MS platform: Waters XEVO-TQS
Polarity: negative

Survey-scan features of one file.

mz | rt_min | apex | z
241.866 | 0.35 | 4.3e6 | -
158.511 | 0.53 | 4.4e6 | -
245.963 | 0.57 | 4.1e7 | -
245.771 | 0.57 | 3.9e7 | -
245.835 | 0.57 | 3.9e7 | -
245.707 | 0.57 | 3.8e7 | -
246.027 | 0.57 | 3.7e7 | -
245.899 | 0.57 | 3.6e7 | -
245.643 | 0.57 | 3.5e7 | -
246.091 | 0.57 | 3.3e7 | -
246.155 | 0.57 | 3.2e7 | -
245.579 | 0.57 | 3.0e7 | -
245.515 | 0.57 | 2.7e7 | -
246.219 | 0.57 | 2.3e7 | -
245.451 | 0.57 | 2.3e7 | -
246.283 | 0.57 | 1.6e7 | -
158.960 | 0.62 | 9.5e6 | -
158.896 | 0.62 | 8.6e6 | -
159.088 | 0.62 | 7.5e6 | -
239.177 | 0.66 | 1.6e7 | -
238.857 | 0.66 | 1.4e7 | -
239.113 | 0.66 | 1.2e7 | -
238.729 | 0.66 | 8.6e6 | -
238.665 | 0.66 | 7.6e6 | -
158.575 | 0.66 | 7.0e6 | -
158.832 | 0.66 | 7.0e6 | -
292.633 | 0.66 | 6.7e6 | -
293.273 | 0.66 | 6.2e6 | -
158.639 | 0.66 | 5.2e6 | -
263.889 | 0.66 | 4.8e6 | -
116.704 | 0.70 | 1.4e7 | -
158.703 | 0.70 | 8.2e6 | -
324.897 | 0.75 | 1.6e7 | -
325.153 | 0.75 | 1.6e7 | -
325.281 | 0.75 | 1.4e7 | -
325.089 | 0.75 | 1.4e7 | -
324.961 | 0.75 | 1.4e7 | -
324.833 | 0.75 | 1.3e7 | -
324.769 | 0.75 | 1.2e7 | -
170.996 | 0.75 | 1.1e7 | -
